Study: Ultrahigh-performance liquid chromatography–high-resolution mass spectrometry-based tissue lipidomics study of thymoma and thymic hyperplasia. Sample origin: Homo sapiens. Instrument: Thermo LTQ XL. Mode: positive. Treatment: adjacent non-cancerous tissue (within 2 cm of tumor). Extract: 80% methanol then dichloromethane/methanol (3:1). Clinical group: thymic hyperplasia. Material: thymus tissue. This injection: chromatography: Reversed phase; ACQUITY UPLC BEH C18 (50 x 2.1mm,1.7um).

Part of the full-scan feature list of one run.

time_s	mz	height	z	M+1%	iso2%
600	744.528	1.2e4	-	-	-
601	103.123	1.3e4	-	-	-
602	702.564	5.1e4	1	61	-
603	676.528	6.2e4	1	35	-
603	199.951	1.9e4	-	-	-
604	730.598	1.2e4	-	-	-
605	198.080	2.2e4	-	-	-
606	772.604	2.0e4	-	-	-
606	199.949	2.0e4	-	-	-
607	752.584	6.5e4	1	50	-
607	752.526	4.8e4	1	43	-
607	752.606	2.7e4	1	46	-
607	753.597	2.5e4	-	-	-
607	702.572	2.3e4	-	-	-
607	752.653	1.3e4	-	-	-
608	550.555	7.5e4	1	35	-
608	702.510	2.1e4	-	-	-
608	752.616	1.8e4	-	-	-
608	772.639	1.5e4	-	-	-
609	732.590	1.6e4	-	-	-
609	838.570	1.3e4	-	-	-
609	704.569	1.2e4	-	-	-
610	770.624	1.7e4	-	-	-
610	188.142	1.4e4	-	-	-
611	774.540	3.1e4	1	52	-
611	198.078	2.9e4	-	-	-
611	734.550	1.6e4	1	45	-
611	199.956	1.5e4	-	-	-
611	726.624	1.5e4	1	47	-
611	703.528	1.4e4	-	-	-
611	779.597	1.3e4	-	-	-
611	429.531	1.3e4	-	-	-
611	629.524	1.2e4	-	-	-
612	786.562	1.5e4	-	-	-
613	752.627	2.1e4	-	-	-
613	702.583	2.0e4	-	-	-
613	752.510	1.7e4	1	62	-
613	752.479	1.2e4	-	-	-
614	702.521	2.6e4	-	-	-
614	753.535	2.2e4	-	-	-
614	786.573	1.7e4	-	-	-
614	702.487	1.2e4	-	-	-
615	732.554	4.7e4	1	43	-
615	384.334	1.3e4	-	-	-
615	603.508	1.2e4	-	-	-
616	798.638	5.5e4	1	48	-
616	198.074	2.4e4	-	-	-
616	199.953	1.9e4	-	-	-
616	756.568	1.2e4	-	-	-
618	744.610	1.5e4	-	-	-
618	752.635	1.3e4	1	46	-
618	338.334	1.2e4	-	-	-
618	812.664	1.1e4	-	-	-
619	384.356	2.6e4	1	26	-
619	610.568	2.3e4	1	36	32
619	772.591	1.4e4	-	-	-
619	781.607	1.3e4	-	-	-
619	787.585	1.3e4	-	-	-
619	575.495	1.2e4	-	-	-
620	696.578	8.5e4	1	32	8
620	407.332	2.7e4	-	-	-
620	384.337	2.4e4	1	31	-
620	786.645	1.6e4	-	-	-
620	813.641	1.2e4	-	-	-
621	724.609	1.4e4	-	-	-
621	611.561	1.3e4	1	56	-
621	423.306	1.2e4	-	-	-
621	187.126	1.1e4	-	-	-
622	638.572	1.0e5	1	36	6
623	386.354	4.5e4	-	-	-
623	339.345	2.0e4	-	-	-
623	199.953	1.6e4	-	-	-
623	998.835	1.1e4	1	77	-
624	868.604	1.1e4	-	-	-
625	382.331	2.7e4	-	-	-
625	600.520	1.6e4	-	-	-
625	122.096	1.6e4	-	-	-
625	575.503	1.6e4	-	-	-
625	610.588	1.2e4	-	-	-
626	804.588	3.2e4	1	50	-
626	114.066	1.6e4	-	-	-
626	356.352	1.5e4	-	-	-
627	228.196	3.2e4	-	-	-
627	358.368	1.7e4	-	-	-
627	338.334	1.7e4	-	-	-
628	412.378	1.9e4	-	-	-
628	199.958	1.3e4	-	-	-
628	752.529	1.3e4	-	-	-
629	874.666	1.2e4	-	-	-
629	636.586	1.2e4	-	-	-
630	189.102	3.8e4	-	-	-
630	626.535	2.3e4	-	-	-
630	199.955	1.6e4	-	-	-
630	601.512	1.1e4	1	55	-
631	774.563	3.3e4	1	47	-
632	704.561	3.4e4	1	49	15
632	636.576	2.6e4	1	50	-
632	639.564	1.5e4	-	-	-
632	356.316	1.1e4	-	-	-
633	636.534	1.6e4	1	51	-
633	754.590	1.4e4	-	-	-
633	733.594	1.2e4	-	-	-
635	430.408	9.7e4	-	-	-
636	824.651	4.7e4	1	43	-
636	198.073	2.1e4	-	-	-
636	250.956	1.4e4	-	-	-
637	732.591	2.3e4	-	-	-
637	767.686	1.6e4	-	-	-
637	199.949	1.1e4	-	-	-
638	755.579	7.6e4	1	24	-
638	676.551	4.9e4	-	-	-
639	566.550	6.6e4	-	-	-
639	198.076	2.4e4	-	-	-
640	781.593	2.2e4	-	-	-
640	728.604	1.2e4	-	-	-
642	567.553	2.3e4	-	-	-
642	762.541	2.3e4	1	27	-
642	338.328	1.4e4	-	-	-
642	752.593	1.3e4	1	53	-
642	729.541	1.1e4	-	-	-
642	780.590	4.1e4	-	-	-
642	762.566	3.5e4	1	45	-
642	763.638	2.3e4	-	-	-
642	762.668	1.5e4	-	-	-
643	791.580	2.1e4	-	-	-
643	826.629	1.4e4	1	62	-
644	766.574	3.6e4	1	55	-
644	758.606	2.2e4	-	-	-
644	800.554	1.2e4	1	55	-
645	198.073	2.6e4	-	-	-
645	785.587	1.6e4	-	-	-
645	273.494	1.3e4	-	-	-
645	796.636	1.3e4	-	-	-
646	762.636	5.9e4	-	-	-
646	762.578	4.2e4	1	48	-
646	728.582	3.0e4	-	-	-
646	728.537	2.3e4	-	-	-
646	728.592	2.3e4	-	-	-
646	813.699	1.8e4	-	-	-
646	762.705	1.3e4	-	-	-
646	762.499	1.2e4	1	44	-
646	605.525	1.1e4	-	-	-
646	730.584	1.1e4	-	-	-
647	781.620	2.1e4	1	48	-
647	804.574	1.9e4	-	-	-
647	752.539	1.2e4	-	-	-
648	600.520	7.7e4	1	36	-
648	762.673	1.4e4	1	52	-
649	788.578	4.8e4	-	-	-
649	759.604	2.4e4	-	-	-
649	759.685	1.7e4	1	56	-
649	199.956	1.4e4	-	-	-
649	762.556	1.3e4	-	-	-
650	865.649	1.9e4	1	35	-
651	759.573	1.5e4	-	-	-
652	199.952	1.8e4	-	-	-
653	762.643	2.8e4	-	-	-
653	759.673	2.7e4	-	-	-
653	760.609	1.5e4	-	-	-
653	429.525	1.1e4	-	-	-
653	827.573	1.9e4	-	-	-
653	384.336	1.3e4	-	-	-
653	197.408	1.2e4	-	-	-
654	788.496	2.1e4	1	42	-
654	788.480	1.7e4	3	81	-
654	849.621	1.6e4	-	-	-
654	811.791	1.5e4	1	65	-
654	788.446	1.4e4	3	105	-
654	593.569	1.4e4	-	-	-
654	789.511	1.2e4	-	-	-
655	864.645	3.2e4	-	-	-
655	814.694	2.1e4	-	-	-
656	789.648	6.5e4	1	27	-
656	197.157	2.5e4	-	-	-
656	202.920	2.0e4	-	-	-
656	425.311	1.5e4	-	-	-
656	786.680	1.2e4	-	-	-
657	198.073	3.1e4	-	-	-
657	199.949	2.2e4	-	-	-
657	789.686	1.9e4	-	-	-
657	812.739	1.6e4	-	-	-
657	812.556	1.3e4	-	-	-
657	789.524	1.3e4	1	77	-
658	833.648	6.7e4	1	47	15
658	592.566	4.7e4	-	-	-
658	881.630	1.5e4	-	-	-
658	759.575	1.1e4	-	-	-
659	811.725	3.3e4	1	42	36
659	826.570	3.0e4	-	-	-
659	789.564	2.9e4	-	-	-
659	198.076	2.9e4	-	-	-
659	789.675	2.7e4	-	-	-
659	788.719	2.0e4	1	71	-
659	618.581	1.9e4	-	-	-
659	789.544	1.9e4	-	-	-
659	788.527	1.7e4	1	41	58
659	811.773	1.5e4	1	58	-
659	811.531	1.2e4	-	-	-
660	811.640	7.3e4	-	-	-
660	788.749	1.3e4	-	-	-
660	788.464	1.3e4	-	-	-
660	788.768	1.2e4	-	-	-
660	788.422	1.2e4	3	109	-
661	811.708	7.7e4	1	53	15
661	788.511	2.1e4	-	-	-
661	811.754	2.1e4	-	-	-
661	785.690	1.6e4	1	63	-
661	811.544	1.4e4	-	-	-
661	807.634	1.2e4	-	-	-
661	425.813	1.1e4	-	-	-
662	198.078	2.6e4	-	-	-
662	735.609	2.0e4	-	-	-
662	812.599	1.8e4	-	-	-
663	812.741	1.2e4	-	-	-
664	798.636	4.8e4	1	52	-
664	199.953	2.1e4	-	-	-
664	970.717	2.1e4	1	80	-
664	429.524	1.3e4	-	-	-
665	628.541	2.5e4	-	-	-
666	734.606	3.4e4	-	-	-
666	785.615	1.1e4	-	-	-
667	641.511	1.9e4	1	46	-
667	716.558	1.6e4	-	-	-
668	657.484	1.9e4	-	-	-
669	811.606	5.6e4	-	-	-
669	788.538	1.9e4	-	-	-
669	384.334	1.3e4	-	-	-
670	662.571	2.4e4	-	-	-
670	730.579	1.6e4	1	45	-
670	785.618	1.1e4	-	-	-
672	658.488	1.1e4	-	-	-
673	644.598	1.0e5	1	34	8
673	384.335	2.0e4	-	-	-
673	789.582	1.4e4	-	-	-
673	793.567	1.1e4	-	-	-
673	811.607	3.9e4	-	-	-
673	890.662	2.0e4	1	40	-
674	788.654	4.3e4	-	-	-
674	780.576	1.2e4	-	-	-
676	817.639	1.7e4	-	-	-
676	664.587	1.2e4	1	65	62
677	779.579	6.5e4	-	-	-
677	850.667	1.1e4	-	-	-
679	384.337	2.5e4	1	32	-
679	628.551	2.2e4	-	-	-
679	789.658	2.1e4	-	-	-
679	789.646	1.9e4	-	-	-
679	199.955	1.4e4	-	-	-
679	789.581	1.4e4	-	-	-
679	762.576	1.3e4	1	55	-
680	824.650	3.3e4	1	49	-
681	840.646	4.4e4	1	49	-
681	762.639	1.1e4	-	-	-
683	837.683	9.3e4	1	49	11
683	199.952	1.3e4	-	-	-
685	199.955	1.2e4	-	-	-
687	198.079	1.6e4	-	-	-
688	199.955	1.3e4	-	-	-
688	788.581	2.5e4	-	-	-
688	384.364	1.2e4	-	-	-
689	788.548	3.6e4	-	-	-
689	811.722	1.1e4	1	46	-
690	657.505	1.9e4	1	46	-
690	790.645	1.1e4	-	-	-
690	788.689	1.1e4	-	-	-
691	673.480	2.7e4	1	40	-
691	647.464	1.6e4	1	49	-
692	610.624	6.9e4	1	32	-
692	812.650	1.7e4	-	-	-
692	631.490	1.6e4	-	-	-
693	384.337	1.5e4	-	-	-
693	587.547	1.5e4	1	29	-
694	789.593	1.2e4	-	-	-
694	720.554	1.1e4	1	54	-
696	788.545	3.5e4	1	38	-
696	567.572	1.6e4	-	-	-
697	811.603	2.7e4	-	-	-
698	788.693	1.2e4	-	-	-
699	766.574	2.6e4	1	45	-
699	789.660	1.3e4	-	-	-
700	716.559	5.5e4	-	-	-
701	776.616	1.5e4	1	44	-
701	606.520	1.1e4	-	-	-
702	788.595	3.7e4	-	-	-
702	811.608	2.3e4	-	-	-
702	822.598	1.6e4	-	-	-
703	780.591	5.6e4	1	41	11
703	672.576	1.6e4	1	47	-
703	199.954	1.3e4	-	-	-
703	605.513	1.1e4	-	-	-
703	788.651	2.7e4	-	-	-
703	717.562	2.0e4	-	-	-
703	756.634	1.8e4	-	-	-
703	790.643	1.1e4	-	-	-
704	198.080	2.1e4	-	-	-
704	683.520	1.8e4	-	-	-
704	605.525	1.8e4	-	-	-
704	199.958	1.5e4	-	-	-
704	748.594	1.2e4	-	-	-
706	746.549	1.8e4	1	48	-
708	198.078	1.7e4	-	-	-
709	699.495	1.9e4	-	-	-
710	787.669	3.8e4	-	-	-
712	788.662	1.6e4	-	-	-
712	726.624	1.5e4	1	42	-
713	698.593	3.4e4	-	-	-
713	808.665	3.2e4	1	45	-
713	789.664	1.5e4	-	-	-
713	338.334	1.2e4	-	-	-
714	662.571	1.9e4	1	53	-
715	605.527	1.1e4	-	-	-
716	699.595	1.4e4	-	-	-
718	767.687	2.6e4	-	-	-
718	825.654	1.6e4	1	32	-
721	772.586	8.3e4	1	37	-
721	824.651	3.0e4	-	-	-
722	761.653	4.9e4	1	42	-
722	384.335	2.1e4	1	26	-
723	198.081	1.5e4	-	-	-
723	384.338	1.3e4	1	42	-
724	142.026	3.1e4	-	-	-
724	657.506	2.7e4	-	-	-
725	673.479	2.7e4	1	42	-
725	654.555	2.5e4	-	-	-
725	849.654	1.4e4	-	-	-
727	198.082	1.3e4	-	-	-
728	798.601	1.2e4	-	-	-
729	747.608	2.6e4	1	27	-
730	848.651	2.3e4	-	-	-
730	846.611	1.2e4	-	-	-
734	819.593	5.5e4	1	20	-
735	725.510	1.3e4	1	50	-
737	732.614	7.5e4	1	38	-
738	774.626	1.6e4	1	26	96
739	384.356	2.1e4	-	-	-
740	198.085	1.3e4	-	-	-
741	773.626	7.4e4	-	-	-
741	822.635	2.3e4	-	-	-
742	833.699	1.5e4	-	-	-
743	683.521	2.0e4	1	52	-
745	724.608	3.9e4	1	38	-
745	384.336	1.9e4	-	-	-
746	699.496	2.4e4	1	45	-
747	113.107	2.5e4	-	-	-
748	752.639	1.7e4	-	-	-
750	802.630	3.1e4	1	46	20
750	826.685	1.7e4	1	33	-
751	870.619	1.7e4	1	62	-
752	177.034	9.4e4	-	-	-
753	825.682	4.3e4	-	-	-
753	874.667	3.3e4	1	55	16
753	184.073	2.9e4	-	-	-
753	125.107	2.0e4	-	-	-
754	170.066	4.2e4	1	7	-
755	866.662	2.1e4	-	-	-
756	137.046	2.5e4	-	-	-
756	730.597	2.0e4	1	57	-
756	640.551	1.2e4	1	38	-
757	384.338	2.3e4	-	-	-
757	429.395	1.2e4	1	31	-
758	174.160	8.4e4	-	-	-
758	867.664	1.2e4	-	-	-
764	672.577	2.7e4	1	38	-
764	586.540	1.9e4	1	36	-
765	850.668	6.9e4	1	51	14
765	700.608	1.3e4	-	-	-
766	691.605	1.7e4	-	-	-
766	708.510	1.6e4	-	-	-
766	198.085	1.3e4	-	-	-
767	187.126	1.3e4	-	-	-
768	680.570	1.5e4	-	-	-
769	683.501	1.8e4	-	-	-
770	690.602	3.5e4	-	-	-
770	667.527	2.5e4	1	44	-
770	756.612	1.9e4	-	-	-
771	782.605	3.6e4	1	45	12
771	125.986	2.8e4	-	-	-
772	728.581	6.4e4	1	39	-
772	726.624	5.2e4	-	-	-
773	633.485	6.0e4	-	-	-
774	775.641	5.3e4	1	23	-
774	238.144	3.6e4	-	-	-
775	617.511	1.1e5	1	30	5
775	640.587	1.1e5	1	25	6
775	825.655	4.7e4	1	27	-
775	727.627	2.2e4	1	19	-
777	634.488	1.7e4	-	-	-
778	167.013	8.4e4	-	-	-
778	274.274	4.2e4	-	-	-
779	198.083	1.2e4	-	-	-
780	186.044	1.0e5	-	-	-
780	824.653	9.7e4	-	-	-
780	800.652	2.7e4	-	-	-
785	806.605	4.3e4	1	51	13
785	643.526	3.3e4	-	-	-
786	666.602	4.3e4	1	47	-
787	304.300	2.7e4	-	-	-
787	332.331	1.2e4	-	-	-
788	659.500	2.6e4	-	-	-
788	104.107	2.1e4	-	-	-
